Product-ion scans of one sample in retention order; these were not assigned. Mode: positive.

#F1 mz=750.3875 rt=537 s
Mass | 709.3806 | 710.3771 | 711.3780 | 712.3865 | 693.3428 | 655.3213 | 695.3481 | 387.2122 | 521.2106 | 537.3998 | 713.3930 | 711.4922 | 447.1440 | 209.1329
I | 100 | 56 | 50 | 27 | 19 | 13 | 11 | 10 | 10 | 9 | 9 | 9 | 8 | 8

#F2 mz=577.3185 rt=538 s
Mass | 242.9567 | 240.9593 | 409.1426 | 577.3228 | 575.3830 | 170.9309 | 222.9531 | 169.9387 | 241.9623 | 411.1424 | 168.9386 | 196.9406 | 575.4130 | 186.9490
I | 100 | 82 | 81 | 35 | 35 | 34 | 33 | 31 | 30 | 30 | 27 | 27 | 27 | 27

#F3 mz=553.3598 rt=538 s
Mass | 550.6126 | 551.6256 | 298.3561 | 551.3609 | 551.3901 | 142.0458 | 313.1773 | 174.1481 | 553.3604 | 215.1852 | 263.1525 | 121.1039 | 538.5214 | 354.2223
I | 100 | 37 | 35 | 33 | 33 | 32 | 30 | 30 | 29 | 28 | 26 | 25 | 25 | 23

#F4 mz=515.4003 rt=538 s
Mass | 143.0165 | 115.0206 | 105.0003 | 133.0295 | 145.0126 | 513.4128 | 161.0306 | 89.0060 | 144.0185 | 145.9990 | 145.1009 | 95.0854 | 111.1187 | 161.0491
I | 100 | 48 | 35 | 20 | 12 | 11 | 9 | 9 | 8 | 7 | 6 | 6 | 6 | 6

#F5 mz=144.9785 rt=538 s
Mass | 131.9620 | 103.9528 | 121.9664 | 74.0461 | 131.0379 | 123.9645 | 105.9532 | 142.0672 | 103.9772 | 46.9028 | 131.9989
I | 100 | 35 | 34 | 24 | 24 | 23 | 22 | 15 | 14 | 13 | 5

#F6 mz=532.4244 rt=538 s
Mass | 143.0161 | 115.0220 | 105.0013 | 257.2195 | 521.6487 | 530.4157 | 106.9996 | 326.2993 | 145.0105 | 89.0033 | 446.2838 | 510.3459 | 132.9473 | 144.0159
I | 100 | 15 | 10 | 9 | 8 | 8 | 7 | 7 | 7 | 6 | 6 | 6 | 6 | 6

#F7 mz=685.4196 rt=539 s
Mass | 537.3865 | 363.3531 | 161.0984 | 515.3310 | 213.1171 | 236.0808 | 430.2507 | 221.2269 | 379.7185 | 675.3756 | 229.2018 | 268.0146 | 448.3297 | 560.3259
I | 100 | 82 | 76 | 74 | 69 | 69 | 68 | 64 | 62 | 62 | 61 | 61 | 61 | 61

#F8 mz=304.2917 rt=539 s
Mass | 212.2380 | 92.0582 | 198.1243 | 247.1126 | 300.1705 | 275.1618 | 304.2904 | 115.1275 | 134.0949 | 188.0878 | 190.9511 | 270.0288 | 99.1197 | 91.0547
I | 100 | 46 | 34 | 32 | 32 | 31 | 31 | 30 | 29 | 29 | 29 | 29 | 28 | 28

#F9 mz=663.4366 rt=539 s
Mass | 551.3264 | 552.3281 | 607.3864 | 495.2643 | 439.2006 | 496.2630 | 345.1604 | 608.3814 | 383.1413 | 289.0926 | 609.4000 | 661.4237 | 497.2674 | 661.4678
I | 100 | 64 | 61 | 53 | 51 | 30 | 29 | 29 | 28 | 17 | 13 | 13 | 12 | 12

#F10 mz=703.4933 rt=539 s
Mass | 701.4318 | 592.3854 | 591.3828 | 645.3654 | 268.9440 | 647.3991 | 652.7318 | 701.5524 | 524.8175 | 593.4051 | 217.1194 | 475.3122 | 615.5999 | 666.3231
I | 100 | 98 | 64 | 61 | 54 | 53 | 46 | 45 | 42 | 39 | 38 | 38 | 38 | 38

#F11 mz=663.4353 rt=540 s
Mass | 551.3308 | 607.3920 | 495.2671 | 552.3307 | 496.2626 | 439.2043 | 608.3942 | 345.1609 | 401.2204 | 553.3366 | 622.5031 | 109.1172 | 186.1628 | 289.1060
I | 100 | 61 | 54 | 46 | 25 | 23 | 17 | 17 | 16 | 14 | 11 | 10 | 10 | 9

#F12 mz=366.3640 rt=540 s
Mass | 95.1028 | 135.1271 | 123.1273 | 361.8029 | 364.2755 | 45.9399 | 138.1119 | 257.0279 | 308.2415 | 147.1194 | 149.1324 | 267.1940 | 168.0767 | 111.1139
I | 100 | 100 | 97 | 90 | 86 | 72 | 71 | 69 | 69 | 67 | 67 | 62 | 60 | 57

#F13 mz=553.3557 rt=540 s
Mass | 550.6259 | 313.1757 | 551.4140 | 331.1818 | 551.3711 | 157.1042 | 198.1189 | 52.0376 | 241.1939 | 343.2575 | 225.1668 | 298.3430 | 187.1417 | 299.3519
I | 100 | 47 | 34 | 28 | 28 | 26 | 23 | 23 | 22 | 22 | 21 | 21 | 19 | 19

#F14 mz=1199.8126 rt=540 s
Mass | 537.3917 | 538.3942 | 685.4333 | 539.3934 | 686.4392 | 687.4341 | 537.5976 | 842.3993 | 478.3763 | 540.3933 | 921.5869 | 922.5834 | 536.2509 | 490.8239
I | 100 | 68 | 11 | 11 | 7 | 3 | 3 | 2 | 2 | 2 | 2 | 2 | 2 | 2

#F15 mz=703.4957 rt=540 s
Mass | 703.5048 | 591.3804 | 645.3602 | 367.1241 | 646.3740 | 646.3646 | 701.5349 | 229.1506 | 537.3963 | 307.1487 | 700.4846 | 568.8527 | 341.2286 | 592.3820
I | 100 | 33 | 26 | 15 | 14 | 14 | 13 | 12 | 11 | 11 | 11 | 11 | 10 | 10

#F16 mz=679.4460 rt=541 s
Mass | 495.2670 | 121.0622 | 677.7206 | 325.0743 | 538.3408 | 677.4615 | 601.7865 | 627.3792 | 430.4199 | 549.3287 | 181.0816 | 677.8709 | 623.5115 | 403.1940
I | 100 | 79 | 75 | 74 | 71 | 71 | 65 | 64 | 63 | 61 | 60 | 60 | 57 | 56

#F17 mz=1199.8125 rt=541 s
Mass | 537.3912 | 538.3947 | 685.4330 | 539.3942 | 686.4257 | 540.3983 | 687.4485 | 329.2156 | 143.0063 | 367.8513 | 458.1005 | 732.4193 | 388.2167 | 287.1523
I | 100 | 40 | 15 | 9 | 8 | 5 | 3 | 2 | 1 | 1 | 1 | 1 | 1 | 1

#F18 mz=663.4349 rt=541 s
Mass | 551.3245 | 495.2650 | 607.3929 | 663.4438 | 552.3336 | 496.2639 | 439.2019 | 345.1631 | 608.3897 | 289.0945 | 401.2230 | 346.1698 | 553.3264 | 383.1441
I | 100 | 85 | 82 | 62 | 48 | 42 | 33 | 27 | 26 | 25 | 25 | 23 | 21 | 17

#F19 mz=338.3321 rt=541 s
Mass | 135.1179 | 212.1477 | 294.7126 | 225.7825 | 114.0907 | 159.0712 | 240.2332 | 185.1187 | 211.1371 | 338.3339 | 125.0963 | 191.1409 | 211.0880 | 266.1929
I | 100 | 87 | 81 | 72 | 63 | 62 | 56 | 54 | 54 | 54 | 49 | 47 | 46 | 37

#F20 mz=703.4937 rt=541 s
Mass | 701.4324 | 645.3676 | 646.3682 | 591.3764 | 701.5204 | 228.1472 | 411.1986 | 214.1353 | 647.3698 | 693.8890 | 161.1060 | 193.0858 | 175.0554 | 303.1469
I | 100 | 83 | 67 | 38 | 35 | 30 | 27 | 25 | 25 | 24 | 23 | 23 | 23 | 22

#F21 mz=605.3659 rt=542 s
Mass | 537.3911 | 603.4124 | 538.3972 | 563.4324 | 202.1705 | 603.4482 | 233.2270 | 404.7462 | 496.5642 | 185.1052 | 484.7094 | 601.4790 | 363.1785 | 495.2583
I | 100 | 86 | 64 | 43 | 38 | 38 | 35 | 34 | 33 | 32 | 31 | 31 | 31 | 30

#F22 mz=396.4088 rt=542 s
Mass | 340.3543 | 114.0897 | 217.1604 | 164.0600 | 298.2597 | 130.1585 | 284.2871 | 156.1377 | 175.7856 | 232.1067 | 285.2935 | 74.9463 | 87.1029 | 164.1391
I | 100 | 37 | 35 | 33 | 32 | 32 | 32 | 31 | 31 | 29 | 29 | 29 | 29 | 29

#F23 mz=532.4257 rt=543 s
Mass | 143.0155 | 144.0204 | 104.9987 | 161.0250 | 115.0216 | 89.0063 | 529.3634 | 145.0114 | 117.0173 | 133.0354 | 329.2110 | 530.4962 | 369.2181 | 147.1268
I | 100 | 24 | 18 | 15 | 14 | 10 | 10 | 9 | 7 | 7 | 6 | 6 | 6 | 6

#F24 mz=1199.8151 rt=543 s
Mass | 537.3943 | 538.3976 | 685.4360 | 539.3974 | 686.4303 | 540.3993 | 676.3297 | 219.1733 | 675.3530 | 537.4984 | 470.0635 | 370.6909 | 396.7895 | 487.0130
I | 100 | 35 | 12 | 10 | 5 | 2 | 2 | 2 | 1 | 1 | 1 | 1 | 1 | 1

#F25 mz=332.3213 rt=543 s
Mass | 240.2668 | 135.1666 | 241.2807 | 234.2192 | 116.1077 | 199.1314 | 158.1113 | 224.2361 | 228.1245 | 119.0882 | 330.2844 | 198.1328 | 195.1047 | 223.1317
I | 100 | 39 | 36 | 34 | 33 | 29 | 29 | 29 | 28 | 28 | 26 | 26 | 25 | 25

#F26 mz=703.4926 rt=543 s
Mass | 591.3828 | 701.4225 | 537.3987 | 646.3650 | 497.2834 | 645.3589 | 701.5321 | 479.2555 | 88.9442 | 526.3236 | 137.1313 | 188.1015 | 479.2664 | 226.0609
I | 100 | 70 | 51 | 48 | 43 | 42 | 41 | 40 | 36 | 36 | 32 | 32 | 32 | 30

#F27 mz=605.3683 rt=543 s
Mass | 537.3884 | 563.4249 | 538.3923 | 495.2638 | 347.2371 | 438.4809 | 567.4489 | 354.3984 | 496.2497 | 565.4404 | 569.0004 | 145.1010 | 433.3943 | 536.1453
I | 100 | 34 | 30 | 20 | 18 | 17 | 17 | 17 | 17 | 17 | 16 | 16 | 16 | 15

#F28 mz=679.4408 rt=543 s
Mass | 495.2658 | 493.2378 | 643.3788 | 538.4167 | 116.0798 | 583.5684 | 181.0791 | 677.4539 | 257.1622 | 569.3090 | 122.1025 | 163.0714 | 122.0695 | 163.1187
I | 100 | 58 | 50 | 50 | 49 | 49 | 48 | 48 | 47 | 45 | 44 | 44 | 43 | 41

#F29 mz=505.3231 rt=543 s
Mass | 230.1159 | 430.1519 | 465.3243 | 128.0590 | 177.1606 | 457.3046 | 465.3587 | 391.3843 | 427.3494 | 411.2635 | 360.8990 | 323.2756 | 503.4257 | 503.4065
I | 100 | 100 | 94 | 90 | 90 | 90 | 86 | 84 | 84 | 82 | 78 | 76 | 76 | 75

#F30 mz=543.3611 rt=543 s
Mass | 540.3983 | 231.0004 | 243.1361 | 175.0818 | 524.5078 | 541.3324 | 457.3685 | 220.9845 | 252.9821 | 540.1901 | 163.1437 | 205.0961 | 216.9934 | 541.0508
I | 100 | 30 | 29 | 25 | 25 | 24 | 22 | 21 | 20 | 20 | 19 | 19 | 19 | 19

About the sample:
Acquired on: maXis
Preparation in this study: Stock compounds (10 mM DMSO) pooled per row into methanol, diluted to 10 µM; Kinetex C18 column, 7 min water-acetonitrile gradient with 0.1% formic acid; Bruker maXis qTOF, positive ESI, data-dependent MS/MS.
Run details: dose: 10 µM; run type: standard; extract: methanol
Dataset: NIH Pharmacologically Active Library
Repository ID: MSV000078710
